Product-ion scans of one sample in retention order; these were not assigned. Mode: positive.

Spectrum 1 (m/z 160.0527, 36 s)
130.039 / 100, 160.053 / 40, 143.048 / 32, 132.055 / 29, 115.026 / 25, 117.029 / 19, 131.043 / 10, 142.040 / 7, 118.037 / 3, 105.040 / 3, 158.037 / 3, 103.024 / 3, 144.052 / 3, 116.022 / 3, 133.061 / 2, 91.022 / 2, 129.030 / 1, 133.028 / 1, 92.990 / 1, 141.030 / 1, 134.033 / 1, 128.023 / 1

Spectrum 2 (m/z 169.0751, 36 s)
70.030 / 100, 169.075 / 48, 98.030 / 31, 96.050 / 26, 72.009 / 25, 141.077 / 16, 130.039 / 16, 121.053 / 14, 134.034 / 9, 104.028 / 8, 152.047 / 8, 103.024 / 7, 122.056 / 5, 154.049 / 5, 109.045 / 4, 124.047 / 4, 128.022 / 4, 84.047 / 4, 139.099 / 4, 139.063 / 3, 71.031 / 3, 95.028 / 3, 108.036 / 3, 120.052 / 3, 113.081 / 3, 167.057 / 3, 107.032 / 3, 118.035 / 3, 115.027 / 3, 80.016 / 2, 142.040 / 2, 145.052 / 2, 138.051 / 2, 125.084 / 2, 149.082 / 2, 68.012 / 2

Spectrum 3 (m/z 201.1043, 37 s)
86.064 / 100, 130.039 / 62, 128.081 / 32, 153.079 / 27, 110.041 / 17, 173.107 / 17, 126.065 / 16, 156.114 / 16, 141.078 / 15, 84.048 / 14, 98.946 / 11, 156.057 / 11, 120.054 / 10, 114.063 / 10, 85.008 / 10, 157.053 / 9, 116.958 / 9, 113.005 / 8, 158.060 / 8, 70.030 / 8, 60.007 / 8, 131.041 / 7, 159.069 / 7, 84.010 / 7, 156.079 / 7, 114.014 / 7, 109.047 / 7, 143.050 / 7, 121.046 / 6, 175.098 / 6, 112.083 / 6, 122.057 / 5, 142.044 / 5, 72.010 / 5, 83.027 / 5, 111.046 / 5

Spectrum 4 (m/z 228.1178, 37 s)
141.077 / 100, 113.079 / 54, 85.007 / 28, 169.075 / 16, 211.089 / 13, 181.076 / 13, 86.064 / 11, 96.050 / 11, 159.069 / 10, 70.029 / 9, 113.006 / 8, 84.048 / 7, 125.044 / 6, 84.011 / 5, 142.080 / 5, 110.042 / 4, 124.048 / 3, 120.053 / 3, 114.082 / 2, 129.075 / 2, 155.095 / 2, 130.060 / 2, 183.128 / 2, 130.975 / 2, 69.035 / 2, 212.094 / 2, 98.029 / 2, 143.048 / 2, 103.025 / 1, 156.055 / 1, 182.080 / 1, 130.039 / 1, 209.074 / 1, 167.051 / 1, 73.005 / 1, 116.043 / 1

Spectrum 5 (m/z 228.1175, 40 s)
141.077 / 100, 113.079 / 57, 85.007 / 24, 211.089 / 17, 169.075 / 14, 86.064 / 13, 70.030 / 13, 159.069 / 10, 96.050 / 10, 181.076 / 9, 113.006 / 9, 84.048 / 7, 125.044 / 6, 110.042 / 5, 142.081 / 5, 124.048 / 4, 143.048 / 3, 84.011 / 3, 114.081 / 3, 183.129 / 3, 120.054 / 3, 183.047 / 2, 156.056 / 2, 186.072 / 2, 167.050 / 2, 130.038 / 2, 98.029 / 2, 69.034 / 2, 211.126 / 2, 182.080 / 2, 184.054 / 2, 73.005 / 2, 129.077 / 2, 155.095 / 2, 130.977 / 2, 154.041 / 1

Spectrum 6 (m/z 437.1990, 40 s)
203.084 / 100, 136.050 / 74, 207.094 / 23, 70.030 / 17, 156.054 / 17, 110.042 / 16, 204.087 / 11, 212.121 / 8, 137.053 / 7, 155.058 / 7, 127.060 / 7, 235.093 / 6, 269.147 / 5, 86.064 / 5, 115.059 / 4, 208.097 / 4, 201.105 / 4, 169.113 / 3, 211.090 / 3, 173.106 / 3, 129.076 / 3, 226.102 / 3, 119.021 / 2, 84.048 / 2, 120.053 / 2, 169.076 / 2, 185.072 / 2, 230.099 / 2, 244.116 / 2, 254.138 / 2, 157.055 / 2, 111.045 / 2, 197.110 / 2, 322.178 / 2, 141.078 / 2, 189.066 / 2

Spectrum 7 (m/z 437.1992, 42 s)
203.084 / 100, 136.050 / 70, 207.095 / 22, 156.053 / 20, 110.042 / 17, 70.030 / 15, 204.087 / 10, 137.053 / 8, 212.122 / 8, 201.104 / 6, 127.059 / 6, 155.058 / 5, 86.064 / 4, 208.096 / 4, 235.094 / 4, 115.058 / 4, 269.147 / 4, 169.111 / 4, 129.075 / 3, 254.134 / 3, 173.107 / 3, 211.091 / 2, 230.096 / 2, 84.047 / 2, 120.053 / 2, 169.075 / 2, 141.077 / 2, 435.226 / 2, 322.177 / 2, 251.130 / 2, 116.043 / 2, 188.050 / 2, 205.087 / 2, 157.056 / 2, 225.142 / 1, 143.094 / 1

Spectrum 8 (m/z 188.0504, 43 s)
118.037 / 100, 143.048 / 72, 115.026 / 42, 146.036 / 34, 142.040 / 26, 144.055 / 26, 91.022 / 19, 117.030 / 18, 170.038 / 12, 119.040 / 7, 116.030 / 6, 127.027 / 4, 155.037 / 3, 128.024 / 3, 103.025 / 3, 132.018 / 2, 145.057 / 2, 147.041 / 2, 132.054 / 2, 141.031 / 2, 89.006 / 2, 110.041 / 2, 92.025 / 1, 120.050 / 1, 140.024 / 1, 188.050 / 1, 98.945 / 1

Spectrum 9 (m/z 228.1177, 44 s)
141.077 / 100, 113.079 / 61, 85.007 / 28, 211.089 / 15, 169.075 / 15, 86.063 / 15, 96.049 / 10, 113.006 / 9, 70.030 / 6, 84.048 / 5, 142.080 / 5, 110.041 / 4, 124.048 / 4, 159.069 / 3, 120.053 / 3, 69.034 / 2, 143.049 / 2, 114.082 / 2, 116.042 / 2, 73.004 / 2, 129.076 / 2, 186.071 / 2, 154.044 / 1, 212.096 / 1, 130.038 / 1, 170.078 / 1, 183.094 / 1, 98.030 / 1, 103.025 / 1, 72.046 / 1, 84.011 / 1, 125.042 / 1, 155.094 / 1

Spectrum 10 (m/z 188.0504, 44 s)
118.037 / 100, 143.048 / 72, 115.026 / 40, 146.035 / 30, 142.040 / 27, 91.022 / 24, 144.055 / 24, 117.030 / 20, 170.038 / 9, 116.031 / 7, 119.040 / 5, 155.037 / 4, 128.023 / 3, 103.025 / 2, 147.039 / 2, 127.028 / 2, 145.040 / 2, 141.032 / 2, 145.058 / 2, 188.050 / 2, 92.026 / 1, 140.025 / 1, 132.018 / 1, 160.053 / 1, 132.054 / 1

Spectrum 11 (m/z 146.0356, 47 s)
91.022 / 100, 117.030 / 86, 118.037 / 67, 143.047 / 35, 144.055 / 35, 115.026 / 29, 89.007 / 11, 116.031 / 10, 90.013 / 7, 112.999 / 6, 65.003 / 6, 127.027 / 6, 146.036 / 6, 128.024 / 6, 103.023 / 5, 142.041 / 4, 126.011 / 3, 144.018 / 3, 92.025 / 3, 111.993 / 3, 119.039 / 3, 129.029 / 3, 77.005 / 2, 104.021 / 1, 133.033 / 1, 132.040 / 1, 102.966 / 1

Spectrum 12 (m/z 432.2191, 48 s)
188.050 / 100, 146.036 / 28, 205.079 / 15, 189.054 / 14, 221.086 / 8, 144.056 / 6, 110.042 / 5, 159.069 / 5, 211.090 / 4, 176.060 / 4, 118.037 / 3, 249.083 / 3, 147.039 / 3, 170.037 / 3, 206.082 / 3, 132.055 / 2, 141.077 / 2, 190.057 / 1, 222.089 / 1

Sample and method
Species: Micrococcus sp.
Instrument: impact HD
Medium: TSB
Extract: SPE HLB, 100% MeOH elution
Material: culture extract of skin isolate
Setting: human skin isolate
Project: Human Skin Microbiome Isolates
Keywords: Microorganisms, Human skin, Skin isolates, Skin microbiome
